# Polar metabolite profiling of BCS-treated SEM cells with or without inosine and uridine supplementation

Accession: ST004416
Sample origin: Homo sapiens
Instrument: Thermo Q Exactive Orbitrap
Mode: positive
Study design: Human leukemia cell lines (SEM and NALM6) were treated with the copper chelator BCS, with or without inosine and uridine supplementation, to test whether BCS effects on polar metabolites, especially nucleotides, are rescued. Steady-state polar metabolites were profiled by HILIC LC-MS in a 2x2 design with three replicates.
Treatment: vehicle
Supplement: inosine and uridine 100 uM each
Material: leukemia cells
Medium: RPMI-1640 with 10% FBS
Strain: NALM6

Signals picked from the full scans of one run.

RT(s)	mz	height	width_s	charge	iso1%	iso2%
203	557.345	1.7e5	10	-	-	-
203	727.462	1.5e5	10	-	-	-
203	445.927	1.3e5	9	-	-	-
203	328.139	1.2e5	23	-	-	-
204	246.114	2.7e5	32	-	-	-
204	343.188	1.7e5	20	-	-	-
204	704.521	1.4e5	24	-	-	-
205	344.117	3.6e5	30	-	-	-
205	214.090	2.5e5	33	-	-	-
205	227.102	1.3e5	13	-	-	-
206	159.113	1.5e5	31	-	-	-
206	215.066	1.4e5	32	-	-	-
206	792.552	1.0e5	8	-	-	-
207	186.076	6.6e5	29	-	-	-
207	294.154	4.0e5	80	-	-	-
207	101.071	2.5e5	30	-	-	-
207	126.055	2.1e5	30	-	-	-
207	252.034	1.9e5	13	-	-	-
207	90.055	1.7e5	36	-	-	-
207	182.066	1.6e5	7	-	-	-
207	100.039	1.6e5	17	-	-	-
207	328.109	1.6e5	9	-	-	-
207	147.092	1.4e5	16	-	-	-
207	390.045	1.4e5	6	-	-	-
207	136.039	1.3e5	20	-	-	-
208	131.034	8.8e5	13	-	-	-
208	235.007	6.4e5	14	-	-	-
208	446.003	3.9e5	32	-	-	-
208	164.055	3.0e5	9	-	-	-
208	215.139	2.6e5	34	-	-	-
208	276.144	2.3e5	36	-	-	-
208	95.060	1.8e5	15	-	-	-
208	172.141	1.7e5	23	-	-	-
208	368.264	1.4e5	18	-	-	-
208	234.011	1.4e5	10	-	-	-
208	225.196	1.4e5	8	-	-	-
210	218.138	3.7e5	20	-	-	-
210	399.748	1.5e5	10	-	-	-
210	844.948	1.1e5	9	-	-	-
210	403.119	1.1e5	16	-	-	-
211	414.225	3.1e5	21	-	-	-
211	276.071	2.1e5	32	-	-	-
211	97.076	1.9e5	13	-	-	-
211	216.159	1.7e5	16	-	-	-
211	294.115	1.2e5	7	-	-	-
211	277.199	1.1e5	21	-	-	-
212	215.102	2.5e5	23	-	-	-
212	271.092	1.7e5	39	-	-	-
212	773.622	1.4e5	20	-	-	-
212	90.547	1.4e5	26	-	-	-
212	188.092	1.2e5	13	-	-	-
212	180.102	1.1e5	13	-	-	-
212	773.585	1.1e5	8	-	-	-
213	156.065	5.9e5	77	-	-	-
213	304.299	1.9e5	29	-	-	-
213	86.060	1.3e5	7	-	-	-
213	196.060	9.7e4	14	-	-	-
214	491.983	6.7e5	92	-	-	-
214	481.048	5.9e5	7	-	-	-
214	241.154	5.3e5	28	-	-	-
214	230.066	4.7e5	21	-	-	-
214	869.942	1.7e5	47	-	-	-
214	176.092	1.6e5	18	-	-	-
214	585.360	1.4e5	6	-	-	-
214	123.080	1.2e5	11	-	-	-
214	353.324	1.2e5	10	-	-	-
215	748.614	2.0e5	23	-	-	-
215	188.055	1.3e5	9	-	-	-
215	120.068	9.0e4	10	-	-	-
216	232.081	6.2e5	18	-	-	-
216	570.457	1.3e5	64	-	-	-
216	475.012	1.3e5	9	-	-	-
218	155.045	2.7e5	21	-	-	-
218	111.055	2.3e5	20	-	-	-
218	229.154	2.2e5	24	-	-	-
218	84.508	2.2e5	13	-	-	-
218	527.995	1.4e5	8	-	-	-
218	705.584	1.3e5	16	-	-	-
218	130.086	1.3e5	10	-	-	-
218	681.481	1.1e5	7	-	-	-
219	181.090	4.4e5	24	-	-	-
219	90.108	2.8e5	26	-	-	-
219	548.504	1.9e5	13	-	-	-
219	425.287	1.8e5	47	-	-	-
219	138.055	1.5e5	15	-	-	-
219	72.050	1.4e5	7	-	-	-
219	254.108	1.1e5	8	-	-	-
220	413.768	1.9e5	52	-	-	-
220	202.216	1.2e5	15	-	-	-
220	179.064	1.1e5	63	-	-	-
221	844.434	3.4e5	17	-	-	-
221	133.086	1.3e5	13	-	-	-
221	701.557	9.4e4	15	-	-	-
222	81.045	2.5e5	7	-	-	-
222	413.951	2.3e5	16	-	-	-
222	415.037	1.9e5	25	-	-	-
222	206.083	1.5e5	17	-	-	-
222	310.310	1.4e5	9	-	-	-
222	436.933	1.1e5	13	-	-	-
223	128.101	6.2e5	6	-	-	-
223	414.029	5.3e5	30	-	-	-
223	137.046	1.1e5	11	-	-	-
223	190.107	9.1e4	7	-	-	-
224	414.234	4.1e5	13	-	-	-
224	157.097	1.6e5	22	-	-	-
224	794.603	1.5e5	22	-	-	-
224	72.044	1.3e5	14	-	-	-
226	162.076	6.8e5	24	-	-	-
226	766.533	1.2e5	25	-	-	-
226	170.096	1.1e5	16	-	-	-
226	310.110	1.1e5	14	-	-	-
226	461.207	1.1e5	31	-	-	-
226	174.112	9.7e4	13	-	-	-
227	117.085	8.5e5	3	-	-	-
227	281.099	3.0e5	15	-	-	-
227	492.985	1.5e5	84	-	-	-
227	188.092	1.4e5	10	-	-	-
227	86.060	1.3e5	8	-	-	-
227	413.023	1.1e5	21	-	-	-
227	239.175	1.0e5	16	-	-	-
227	138.091	9.9e4	14	-	-	-
227	533.388	8.6e4	10	-	-	-
228	150.112	8.7e5	15	-	-	-
228	414.222	3.4e5	26	-	-	-
228	137.059	3.0e5	16	-	-	-
228	813.682	1.7e5	25	-	-	-
228	830.032	1.4e5	15	-	-	-
228	90.547	1.3e5	33	-	-	-
228	72.050	1.2e5	8	-	-	-
228	194.117	9.9e4	9	-	-	-
228	681.482	9.4e4	6	-	-	-
228	146.980	8.6e4	11	-	-	-
229	124.087	9.0e5	20	-	-	-
229	604.058	2.3e5	17	-	-	-
229	775.603	1.1e5	13	-	-	-
229	147.080	1.0e5	11	-	-	-
230	562.058	1.2e5	16	-	-	-
230	175.116	1.1e5	28	-	-	-
231	83.060	5.7e5	8	-	-	-
231	414.228	4.6e5	15	-	-	-
231	158.117	3.1e5	17	-	-	-
231	594.030	1.3e5	10	-	-	-
231	186.222	1.2e5	16	-	-	-
231	394.288	1.2e5	11	-	-	-
231	720.468	1.2e5	14	-	-	-
231	368.264	1.1e5	6	-	-	-
231	251.047	9.9e4	9	-	-	-
233	118.065	2.4e5	40	-	-	-
233	164.143	1.5e5	74	-	-	-
233	830.541	1.4e5	9	-	-	-
233	403.119	1.1e5	11	-	-	-
233	176.176	1.1e5	14	-	-	-
233	152.070	1.0e5	7	-	-	-
233	314.181	8.8e4	9	-	-	-
234	572.085	3.1e5	14	-	-	-
234	446.003	2.4e5	10	-	-	-
234	414.050	2.2e5	31	-	-	-
234	131.049	2.1e5	18	-	-	-
234	217.140	1.6e5	24	-	-	-
234	174.107	1.5e5	22	-	-	-
234	328.109	1.2e5	26	-	-	-
234	72.050	1.2e5	9	-	-	-
234	175.148	1.1e5	70	-	-	-
234	114.072	1.1e5	17	-	-	-
234	370.279	1.1e5	29	-	-	-
234	240.152	1.0e5	15	-	-	-
235	270.060	4.4e5	44	-	-	-
235	147.092	1.1e5	14	-	-	-
236	111.081	4.2e5	25	-	-	-
236	158.090	2.8e5	22	-	-	-
236	174.076	2.6e5	55	-	-	-
236	675.939	1.7e5	17	-	-	-
236	178.118	1.3e5	29	-	-	-
236	354.248	1.0e5	8	-	-	-
236	426.305	9.7e4	10	-	-	-
236	614.483	8.0e4	13	-	-	-
237	127.039	1.5e5	29	-	-	-
237	171.103	1.3e5	25	-	-	-
237	368.425	9.0e4	20	-	-	-
238	140.079	2.5e5	26	-	-	-
238	152.107	1.6e5	32	-	-	-
238	103.054	1.6e5	28	-	-	-
238	607.372	1.2e5	14	-	-	-
238	72.050	1.1e5	21	-	-	-
238	190.086	9.6e4	13	-	-	-
239	83.060	6.0e5	18	-	-	-
239	199.116	1.6e5	25	-	-	-
239	123.091	8.0e4	6	-	-	-
241	178.159	2.0e5	25	-	-	-
241	84.508	1.3e5	24	-	-	-
241	176.051	1.1e5	24	-	-	-
241	447.346	8.8e4	8	-	-	-
241	170.045	8.8e4	20	-	-	-
241	246.170	8.6e4	8	-	-	-
242	291.060	1.4e5	23	-	-	-
242	781.459	1.1e5	15	-	-	-
242	629.385	9.9e4	14	-	-	-
242	297.134	8.4e4	14	-	-	-
242	362.156	8.3e4	22	-	-	-
242	353.324	7.5e4	12	-	-	-
242	98.077	7.3e4	13	-	-	-
243	377.233	1.4e5	24	-	-	-
243	562.845	1.0e5	18	-	-	-
243	124.039	8.5e4	10	-	-	-
244	540.331	1.3e5	10	-	-	-
244	129.066	1.3e5	33	-	-	-
244	101.071	1.3e5	12	-	-	-
244	203.055	1.1e5	24	-	-	-
244	696.436	1.1e5	21	-	-	-
245	175.144	5.5e5	23	-	-	-
245	176.109	2.6e5	9	-	-	-
245	413.951	2.2e5	13	-	-	-
245	518.317	1.0e5	21	-	-	-
245	259.081	8.1e4	9	-	-	-
246	254.124	3.0e5	21	-	-	-
246	213.098	1.2e5	47	-	-	-
246	188.055	1.0e5	28	-	-	-
246	280.162	9.9e4	25	-	-	-
246	188.128	9.9e4	10	-	-	-
246	322.294	9.2e4	12	-	-	-
246	152.047	8.2e4	12	-	-	-
247	125.071	5.6e5	17	-	-	-
247	190.050	2.2e5	102	-	-	-
247	337.031	1.3e5	22	-	-	-
247	240.162	1.2e5	18	-	-	-
247	174.185	9.8e4	25	-	-	-
247	180.175	8.1e4	5	-	-	-
249	255.043	3.3e5	5	-	-	-
249	270.315	1.2e5	53	-	-	-
249	829.530	1.2e5	9	-	-	-
249	577.413	1.1e5	15	-	-	-
249	326.253	1.1e5	22	-	-	-
249	147.092	8.4e4	13	-	-	-
249	310.310	8.2e4	9	-	-	-
250	201.087	5.8e5	30	-	-	-
250	430.000	3.5e5	13	-	-	-
250	231.097	2.9e5	20	-	-	-
250	150.128	2.0e5	75	-	-	-
250	213.160	9.9e4	25	-	-	-
250	493.980	7.9e4	12	-	-	-
250	130.161	7.8e4	7	-	-	-
251	217.070	1.9e5	41	-	-	-
251	193.122	7.6e4	9	-	-	-
251	368.264	7.4e4	15	-	-	-
252	128.034	1.3e5	35	-	-	-
252	428.248	9.9e4	14	-	-	-
252	184.133	9.5e4	10	-	-	-
252	152.071	7.8e4	22	-	-	-
253	141.138	4.6e5	13	-	-	-
253	74.060	1.6e5	24	-	-	-
253	395.970	8.5e4	24	-	-	-
253	113.071	8.5e4	14	-	-	-
253	201.160	7.4e4	22	-	-	-
253	184.060	7.0e4	7	-	-	-
254	417.996	4.3e5	64	-	-	-
254	183.076	1.3e5	35	-	-	-
254	403.119	1.0e5	12	-	-	-
254	830.904	9.6e4	29	-	-	-
254	199.144	8.8e4	15	-	-	-
254	267.195	7.7e4	9	-	-	-
254	468.388	7.5e4	5	-	-	-
254	253.128	7.5e4	8	-	-	-
254	90.330	7.3e4	18	-	-	-
256	413.780	5.5e5	41	-	-	-
256	379.971	5.0e5	77	-	-	-
256	144.102	1.9e5	22	-	-	-
256	132.107	1.3e5	8	-	-	-
256	336.023	1.2e5	22	-	-	-
256	123.100	1.1e5	22	-	-	-
256	170.096	1.1e5	28	-	-	-
256	228.232	7.9e4	13	-	-	-
256	271.094	5.8e4	10	-	-	-
257	90.108	3.8e5	74	-	-	-
257	529.078	2.2e5	46	-	-	-
257	205.071	2.1e5	23	-	-	-
257	90.547	1.2e5	30	-	-	-
257	322.294	1.2e5	18	-	-	-
257	548.504	1.1e5	32	-	-	-
257	414.971	1.0e5	10	-	-	-
257	362.972	7.9e4	18	-	-	-
257	251.046	7.9e4	10	-	-	-
257	400.304	7.7e4	20	-	-	-
257	404.308	7.7e4	13	-	-	-
257	148.097	7.3e4	38	-	-	-
257	183.102	6.2e4	7	-	-	-
258	222.097	8.9e5	5	-	-	-
258	137.071	1.4e5	40	-	-	-
258	830.032	9.2e4	10	-	-	-
258	294.115	9.2e4	21	-	-	-
258	241.170	8.9e4	13	-	-	-
259	665.463	1.1e5	17	-	-	-
259	152.034	7.9e4	13	-	-	-
259	187.060	7.9e4	9	-	-	-
260	124.087	6.5e5	10	-	-	-
260	413.787	4.0e5	59	-	-	-
260	380.964	2.7e5	53	-	-	-
260	810.006	2.5e5	25	-	-	-
260	719.464	2.0e5	21	-	-	-
260	138.122	1.5e5	53	-	-	-
260	355.005	1.4e5	17	-	-	-
260	764.494	1.3e5	10	-	-	-
260	142.062	1.2e5	14	-	-	-
260	621.438	8.4e4	11	-	-	-
260	90.219	8.1e4	56	-	-	-
260	433.330	8.0e4	18	-	-	-
260	267.084	6.2e4	10	-	-	-
261	414.228	6.1e5	31	1	16	-
261	396.979	4.2e5	59	1	18	-
261	770.603	1.3e5	33	-	-	-
261	851.541	1.2e5	15	-	-	-
261	315.174	1.2e5	36	-	-	-
261	420.318	1.1e5	54	-	-	-
261	150.112	8.5e4	12	-	-	-
261	567.063	7.1e4	11	-	-	-
261	502.244	6.5e4	16	-	-	-
262	535.092	4.1e5	43	-	-	-
262	470.069	1.8e5	8	-	-	-
262	132.096	1.7e5	14	-	-	-
262	675.437	1.6e5	15	-	-	-
262	132.061	1.2e5	39	-	-	-
262	262.092	1.0e5	9	-	-	-
262	90.055	9.5e4	16	-	-	-
262	155.045	8.7e4	36	-	-	-
262	121.069	8.0e4	16	-	-	-
262	367.004	7.3e4	7	-	-	-
262	484.255	6.8e4	17	-	-	-
262	133.108	6.6e4	14	-	-	-
264	413.968	6.4e5	83	-	-	-
264	544.033	5.3e5	26	-	-	-
264	413.774	5.1e5	7	-	-	-
264	71.939	1.8e5	22	-	-	-
264	461.208	1.2e5	10	-	-	-
264	718.539	1.2e5	20	-	-	-
264	679.007	1.1e5	9	-	-	-
264	720.467	1.1e5	11	-	-	-
264	748.614	9.7e4	35	-	-	-
264	340.348	9.1e4	17	-	-	-
264	240.152	9.0e4	20	-	-	-
265	415.972	1.6e5	63	-	-	-
265	435.939	1.6e5	64	-	-	-
265	209.092	1.3e5	26	-	-	-
265	376.259	1.3e5	18	-	-	-
265	415.238	1.0e5	24	-	-	-
265	139.113	9.7e4	9	-	-	-
265	169.061	8.3e4	25	-	-	-
265	808.582	8.2e4	14	-	-	-
265	811.601	8.0e4	14	-	-	-
266	103.039	1.5e5	20	-	-	-
266	584.858	1.2e5	26	-	-	-
266	120.044	1.1e5	37	-	-	-
266	147.080	1.1e5	30	-	-	-
266	84.508	1.0e5	14	-	-	-
266	752.514	8.4e4	38	-	-	-
267	136.112	1.9e5	121	-	-	-
267	132.107	1.7e5	18	-	-	-
267	760.961	1.4e5	21	-	-	-
267	545.035	1.2e5	32	-	-	-
267	189.087	1.1e5	25	-	-	-
267	548.504	1.0e5	12	-	-	-
267	280.162	6.5e4	13	-	-	-
267	775.602	6.5e4	8	-	-	-
268	89.995	4.1e5	54	-	-	-
268	738.949	1.9e5	13	-	-	-
268	830.904	9.6e4	6	-	-	-
268	125.090	9.5e4	18	-	-	-
268	85.028	8.7e4	24	-	-	-
268	115.075	7.4e4	15	-	-	-
268	775.637	7.4e4	14	-	-	-
268	87.623	5.7e4	8	-	-	-
269	782.567	1.2e5	18	-	-	-
269	256.263	1.1e5	35	-	-	-
269	818.928	9.2e4	28	-	-	-
269	631.413	9.1e4	8	-	-	-
269	184.060	9.0e4	26	-	-	-
269	213.123	8.9e4	26	-	-	-
269	665.463	7.6e4	13	-	-	-
269	163.112	6.6e4	13	-	-	-
269	234.097	6.5e4	10	-	-	-
270	132.097	1.8e5	22	-	-	-
270	695.423	1.1e5	13	-	-	-
270	414.099	8.6e4	10	-	-	-
270	629.385	8.2e4	6	-	-	-
270	203.062	7.3e4	17	-	-	-
272	144.175	2.0e5	25	-	-	-
272	696.436	7.9e4	24	-	-	-
272	403.119	7.4e4	14	-	-	-
273	142.050	3.2e5	16	-	-	-
273	652.410	1.4e5	25	-	-	-
273	149.071	1.2e5	56	-	-	-
273	649.382	1.0e5	13	-	-	-
273	115.087	9.5e4	12	-	-	-
273	804.486	9.2e4	10	-	-	-
273	737.435	9.1e4	23	-	-	-
273	868.508	7.8e4	8	-	-	-
273	421.258	7.7e4	6	-	-	-
273	794.605	6.7e4	8	-	-	-
273	180.175	6.6e4	8	-	-	-
274	350.985	1.8e5	70	-	-	-
274	124.039	1.4e5	43	-	-	-
274	621.439	9.3e4	16	-	-	-
